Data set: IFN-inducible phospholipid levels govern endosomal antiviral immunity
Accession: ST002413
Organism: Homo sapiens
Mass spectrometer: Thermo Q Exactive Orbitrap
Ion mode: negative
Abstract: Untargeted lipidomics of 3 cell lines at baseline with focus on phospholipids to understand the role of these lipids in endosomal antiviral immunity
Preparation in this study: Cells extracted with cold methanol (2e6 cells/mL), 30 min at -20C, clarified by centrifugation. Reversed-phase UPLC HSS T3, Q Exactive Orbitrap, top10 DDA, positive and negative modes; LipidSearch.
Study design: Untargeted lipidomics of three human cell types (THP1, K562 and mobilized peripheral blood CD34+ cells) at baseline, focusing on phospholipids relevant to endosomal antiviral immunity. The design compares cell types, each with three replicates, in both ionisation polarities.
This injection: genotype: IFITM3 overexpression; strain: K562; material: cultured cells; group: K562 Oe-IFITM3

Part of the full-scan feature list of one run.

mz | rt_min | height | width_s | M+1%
355.850 | 1.68 | 5.4e3 | 15 | -
371.824 | 1.68 | 4.6e3 | 3 | -
280.922 | 1.68 | 4.2e3 | 20 | -
304.941 | 1.68 | 4.2e3 | 14 | -
195.078 | 1.68 | 4.0e3 | 4 | -
208.109 | 1.70 | 1.0e4 | 23 | -
158.090 | 1.70 | 5.7e3 | 113 | -
151.070 | 1.70 | 4.1e3 | 16 | -
201.078 | 1.70 | 4.0e3 | 5 | -
218.987 | 1.71 | 2.4e4 | 2 | -
225.150 | 1.71 | 1.9e4 | 4 | -
262.977 | 1.71 | 1.6e4 | 2 | -
254.960 | 1.71 | 9.9e3 | 78 | -
237.975 | 1.71 | 5.3e3 | 6 | -
459.919 | 1.71 | 4.9e3 | 21 | -
156.981 | 1.71 | 4.3e3 | 10 | -
311.137 | 1.71 | 3.8e3 | 8 | -
224.141 | 1.72 | 8.2e3 | 11 | -
178.884 | 1.72 | 7.0e3 | 38 | -
243.136 | 1.72 | 5.2e3 | 27 | -
240.944 | 1.72 | 4.9e3 | 5 | -
243.197 | 1.72 | 4.2e3 | 16 | -
153.103 | 1.72 | 3.7e4 | 11 | -
192.114 | 1.72 | 1.1e4 | 126 | -
201.150 | 1.72 | 1.0e4 | 13 | -
273.847 | 1.72 | 5.3e3 | 65 | -
186.114 | 1.72 | 4.7e3 | 13 | -
338.837 | 1.72 | 4.3e3 | 11 | -
440.948 | 1.72 | 4.2e3 | 10 | -
314.898 | 1.72 | 3.9e3 | 15 | -
176.960 | 1.72 | 3.9e3 | 23 | -
210.932 | 1.72 | 3.9e3 | 6 | -
239.141 | 1.72 | 3.7e3 | 8 | -
151.040 | 1.73 | 1.2e4 | 7 | -
601.326 | 1.74 | 2.5e4 | 3 | -
230.140 | 1.74 | 1.3e4 | 113 | -
257.213 | 1.74 | 4.4e3 | 4 | -
199.109 | 1.74 | 4.3e3 | 42 | -
269.177 | 1.74 | 4.0e3 | 27 | -
218.094 | 1.74 | 3.9e3 | 19 | -
271.193 | 1.74 | 3.7e3 | 8 | -
296.163 | 1.74 | 3.7e3 | 13 | -
212.104 | 1.75 | 1.0e4 | 70 | -
272.849 | 1.75 | 7.6e3 | 66 | -
180.856 | 1.75 | 5.2e3 | 77 | -
298.248 | 1.75 | 4.4e3 | 12 | -
195.103 | 1.75 | 4.1e3 | 21 | -
251.116 | 1.75 | 4.1e3 | 6 | -
238.157 | 1.75 | 3.8e3 | 20 | -
192.911 | 1.75 | 3.8e3 | 9 | -
197.093 | 1.76 | 1.6e4 | 122 | -
299.084 | 1.76 | 7.3e3 | 2 | -
152.046 | 1.76 | 4.8e3 | 48 | -
222.089 | 1.76 | 4.8e3 | 100 | -
336.880 | 1.77 | 7.6e3 | 25 | -
172.142 | 1.77 | 5.2e3 | 63 | -
239.130 | 1.77 | 4.9e3 | 25 | -
176.859 | 1.79 | 8.2e3 | 77 | -
191.083 | 1.79 | 5.5e3 | 40 | -
266.152 | 1.79 | 4.2e3 | 38 | -
312.836 | 1.79 | 3.8e3 | 11 | -
246.126 | 1.79 | 3.7e3 | 21 | -
225.125 | 1.79 | 7.3e3 | 41 | -
371.824 | 1.79 | 5.7e3 | 3 | -
153.103 | 1.80 | 3.0e4 | 8 | 11
168.920 | 1.80 | 4.7e3 | 18 | -
285.208 | 1.80 | 4.4e3 | 7 | -
197.082 | 1.80 | 4.3e3 | 27 | -
186.122 | 1.80 | 3.8e3 | 16 | -
154.947 | 1.80 | 3.8e3 | 17 | -
188.866 | 1.81 | 5.3e3 | 73 | -
224.105 | 1.81 | 5.3e3 | 17 | -
161.083 | 1.81 | 4.7e3 | 13 | -
370.827 | 1.81 | 4.3e3 | 19 | -
196.895 | 1.82 | 1.4e4 | 57 | -
255.247 | 1.82 | 5.0e3 | 4 | -
275.153 | 1.83 | 5.7e3 | 31 | -
159.015 | 1.83 | 3.9e3 | 23 | -
391.023 | 1.84 | 8.8e3 | 8 | -
193.087 | 1.84 | 5.3e3 | 12 | -
229.182 | 1.84 | 4.6e3 | 33 | -
338.837 | 1.84 | 4.2e3 | 10 | -
190.986 | 1.84 | 4.1e3 | 37 | -
176.895 | 1.84 | 3.9e3 | 8 | -
212.911 | 1.85 | 1.5e4 | 97 | -
179.860 | 1.85 | 8.1e3 | 61 | -
182.861 | 1.85 | 7.8e3 | 60 | -
208.849 | 1.85 | 5.7e3 | 56 | -
1365.976 | 1.85 | 4.0e3 | 5 | -
152.035 | 1.85 | 3.9e3 | 19 | -
221.964 | 1.85 | 3.7e3 | 51 | -
380.176 | 1.86 | 2.4e4 | 3 | -
212.850 | 1.86 | 9.3e3 | 62 | -
291.009 | 1.86 | 4.4e3 | 3 | -
312.836 | 1.86 | 4.2e3 | 9 | -
209.155 | 1.87 | 2.1e4 | 3 | -
253.146 | 1.87 | 1.9e4 | 4 | -
257.177 | 1.87 | 1.3e4 | 3 | -
418.882 | 1.87 | 5.8e3 | 24 | -
316.855 | 1.87 | 4.7e3 | 25 | -
